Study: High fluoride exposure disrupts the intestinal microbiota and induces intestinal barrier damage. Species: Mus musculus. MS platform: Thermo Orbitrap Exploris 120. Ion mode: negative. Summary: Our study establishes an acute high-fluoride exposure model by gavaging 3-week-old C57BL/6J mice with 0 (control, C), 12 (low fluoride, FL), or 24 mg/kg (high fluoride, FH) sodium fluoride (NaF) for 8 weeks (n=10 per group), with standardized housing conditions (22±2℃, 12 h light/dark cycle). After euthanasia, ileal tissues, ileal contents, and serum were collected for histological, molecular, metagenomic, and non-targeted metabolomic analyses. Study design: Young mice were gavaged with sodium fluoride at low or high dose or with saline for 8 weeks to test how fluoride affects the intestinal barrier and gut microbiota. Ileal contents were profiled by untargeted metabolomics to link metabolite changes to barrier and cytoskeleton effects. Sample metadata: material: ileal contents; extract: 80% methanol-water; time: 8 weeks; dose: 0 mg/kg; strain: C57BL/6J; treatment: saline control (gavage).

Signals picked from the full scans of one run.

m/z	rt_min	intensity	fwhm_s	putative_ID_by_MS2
130.087	1.12	5.2e6	3	C6H12NO2-
276.017	1.13	7.3e6	6
267.073	1.15	1.7e7	3	C10H11N4O5-
237.091	1.15	1.1e7	3	C8H17N2O4S-
182.046	1.15	7.5e6	3
285.969	1.16	7.9e6	12
89.024	1.25	4.3e6	2	C3H5O3-
245.114	1.55	2.9e7	5	C10H17N2O5-
112.937	1.58	8.1e6	2
112.937	1.60	8.2e6	2
89.024	1.61	3.9e6	5	C3H5O3-
277.059	1.62	2.1e7	8
288.091	1.63	1.1e7	7
287.088	1.64	9.0e7	7	C11H15N2O7-
241.082	1.64	3.5e7	7	C10H13N2O5-
277.086	1.64	1.4e7	6
112.937	1.64	7.8e6	1
89.024	1.65	4.0e6	2	C3H5O3-
188.092	1.65	3.9e6	6	C8H14NO4-
112.937	1.69	6.5e6	5
91.004	1.69	4.6e6	119
304.078	1.76	9.3e6	5
112.937	1.77	7.0e6	1
164.071	1.80	7.6e6	6	C9H11NO2 [M-H]-
429.074	1.81	9.9e6	7
310.001	1.83	5.0e6	13
309.109	2.01	8.5e6	8	Glutamyltyrosine, C14H18N2O6 [M-H]-
187.108	2.18	4.8e6	6
218.103	2.27	1.6e7	7	C9H17NO5 [M-H]-
187.108	2.56	6.4e6	6
537.199	2.91	6.9e6	3
259.129	3.09	9.9e7	2	C11H19N2O5-
519.266	3.09	5.2e6	1	C22H39N4O10-
221.093	3.10	1.6e7	2	C11H13N2O3-
203.082	3.11	9.6e7	2	C11H11N2O2-
407.171	3.11	6.9e7	2	C22H23N4O4-
230.996	3.12	1.8e7	4	C8H7O6S-
204.030	3.13	6.5e6	3	C10H6NO4-
198.032	3.13	1.3e7	2	C9H9ClNO2-
259.129	3.17	1.5e8	2	C11H19N2O5-
519.266	3.17	2.5e7	2	C22H39N4O10-
286.002	3.20	7.3e6	4	C10H8NO7S-
190.054	3.23	4.8e7	3
381.115	3.23	3.9e6	2	C14H25N2O6S2-
388.172	3.28	3.9e6	2	C16H26N3O8-
293.113	3.29	8.0e7	2
587.235	3.29	8.1e6	2	C28H35N4O10-
228.087	3.30	6.8e6	5	C10H14NO5-
206.046	3.36	2.1e7	2
214.108	3.36	4.8e6	3	C10H16NO4-
230.103	3.39	2.6e7	2
216.124	3.39	1.1e7	2	C10H18NO4-
129.055	3.43	9.8e6	5
332.125	3.43	1.1e7	2
245.012	3.44	3.9e6	4	C9H9O6S-
212.002	3.50	2.4e7	5
381.075	3.51	4.3e6	3	C16H17N2O7S-
129.055	3.59	1.5e7	4
365.196	3.60	4.8e6	2
243.123	3.60	9.0e6	2
381.075	3.61	4.5e6	3	C16H17N2O7S-
217.108	3.61	1.2e7	4	C10H17O5-
317.124	3.67	1.1e7	2	C14H21O8-
241.108	3.70	7.0e6	2	C12H17O5-
173.082	3.73	5.1e6	2
369.112	3.74	2.3e7	4
187.007	3.74	1.7e7	4	C7H7O4S-
242.139	3.75	1.1e7	2	C12H20NO4-
379.212	3.75	8.6e6	2
231.077	3.75	4.2e6	2
217.108	3.77	1.9e7	2	C10H17O5-
371.127	3.77	1.3e7	3
301.165	3.78	1.2e7	2	C15H25O6-
503.266	3.80	6.0e6	3
500.267	3.80	5.2e8	3
383.127	3.80	5.7e7	4
385.143	3.84	3.9e7	3
544.338	3.86	4.5e6	2
530.278	3.86	4.5e7	6
535.374	3.88	1.2e7	2
528.263	3.88	5.7e6	5
563.380	3.90	2.1e7	3
301.165	3.91	5.3e6	2	C15H25O6-
243.123	3.91	4.1e6	3
498.252	3.91	4.0e7	3
533.359	3.93	9.0e6	2	C30H49N2O6-
329.102	3.94	2.0e7	2	C18H17O6-
381.227	3.94	1.1e7	2
469.280	3.95	1.2e7	4
510.252	3.95	1.0e7	4
423.274	3.95	4.6e6	4
561.364	3.96	2.5e7	2	C30H49N4O6-
204.066	3.97	8.9e6	2	C11H10NO3-
349.131	3.98	7.3e6	3
187.097	3.98	5.8e6	2	C9H15O4-
514.282	4.02	1.6e9	4
517.282	4.02	2.0e7	4
484.273	4.03	4.0e7	3
547.293	4.04	1.0e7	4
379.096	4.05	6.0e6	3
379.211	4.06	6.4e6	2
530.278	4.06	1.2e7	3
535.374	4.07	1.3e7	2
91.004	4.07	5.2e6	93
521.322	4.07	4.9e6	3
512.267	4.08	7.0e8	4
321.043	4.08	1.1e7	9	C15H13O6S-
535.338	4.09	2.0e7	2
609.386	4.10	9.1e6	2
563.380	4.10	5.2e7	2
467.264	4.11	1.4e7	3	C25H39O8-
351.053	4.11	4.1e6	4
498.288	4.13	7.4e7	3	C26H44NO6S-
519.307	4.13	9.4e6	2	C28H43N2O7-
936.548	4.14	3.9e6	6
533.322	4.15	1.3e7	2	C29H45N2O7-
494.311	4.15	2.5e7	2	C27H44NO7-
453.285	4.16	4.0e6	5
590.245	4.17	3.8e6	4	C27H44NO9S2-
423.274	4.17	3.2e7	6	C24H39O6-
201.113	4.17	9.2e6	3	C10H17O4-
469.279	4.18	1.0e8	3
847.556	4.18	8.1e6	2
459.251	4.18	5.8e6	3	C24H40ClO6-
377.069	4.18	3.0e7	5	C18H17O7S-
467.264	4.18	8.2e6	5	C25H39O8-
473.257	4.19	3.9e6	6
569.332	4.20	1.7e7	2
421.258	4.20	6.1e6	4	C24H37O6-
610.359	4.20	4.7e6	2	C32H52NO10-
588.229	4.21	4.1e6	4
492.296	4.21	2.4e7	2	C27H42NO7-
547.293	4.21	6.8e6	8
608.343	4.22	4.9e6	2
567.316	4.22	1.5e7	2
508.327	4.23	4.6e6	2
464.301	4.24	4.1e7	2
296.616	4.24	5.1e7	14
483.205	4.24	5.7e6	4
271.155	4.24	4.4e6	2	C14H23O5-
498.288	4.25	1.8e8	5
938.564	4.25	8.9e6	3
545.278	4.25	4.9e6	7
517.282	4.27	2.3e7	4
614.208	4.27	5.6e6	4
513.251	4.27	4.4e6	4
514.282	4.27	1.7e9	4
464.301	4.28	4.4e7	3
979.591	4.28	1.9e7	2
407.279	4.29	1.5e7	3
922.569	4.29	6.4e6	3
496.273	4.30	3.3e7	4
453.285	4.30	3.1e7	3
521.322	4.32	2.8e7	2
535.338	4.32	4.6e7	2	C29H47N2O7-
977.575	4.32	1.3e7	2
462.285	4.33	6.6e7	2	C26H40NO6-
451.269	4.34	1.3e7	3	C25H39O7-
361.201	4.37	6.4e6	2	C21H29O5-
485.220	4.38	4.4e7	4
570.342	4.38	2.6e7	3
531.299	4.38	1.9e7	6
365.232	4.38	1.1e7	2
478.316	4.38	1.8e7	3	C27H44NO6-
569.332	4.39	8.9e6	2
610.358	4.39	6.1e6	2
521.322	4.39	4.4e6	2
494.311	4.40	7.1e7	2
539.322	4.40	8.5e6	2	C29H47O9-
556.330	4.40	5.2e6	5
594.238	4.40	4.8e6	3
467.264	4.40	9.7e6	2	C25H39O8-
421.259	4.40	5.0e6	8	C24H37O6-
982.554	4.41	8.1e6	1
590.245	4.42	9.9e6	5	C27H44NO9S2-
476.301	4.42	8.1e6	3
543.262	4.42	5.1e6	5
909.502	4.42	5.7e6	3
469.279	4.42	1.5e8	3
847.555	4.42	1.0e7	2
895.522	4.43	1.1e8	3
831.561	4.43	4.5e7	3
911.517	4.43	4.1e7	4
500.759	4.43	4.3e6	3
99.503	4.43	4.2e6	2
978.628	4.43	3.9e6	2
487.236	4.43	4.3e8	6
453.284	4.43	2.0e8	3
815.566	4.43	4.8e7	3	C48H79O10-
443.256	4.43	6.8e6	3
407.279	4.44	1.1e8	3
490.234	4.44	5.3e6	6
975.479	4.44	4.6e6	4
488.239	4.45	1.2e8	6
673.290	4.46	7.7e6	4
568.327	4.46	3.1e7	2	C33H46NO7-
489.240	4.46	1.8e7	6
529.283	4.47	1.9e7	6
938.565	4.47	5.4e6	2
587.161	4.47	4.0e6	6
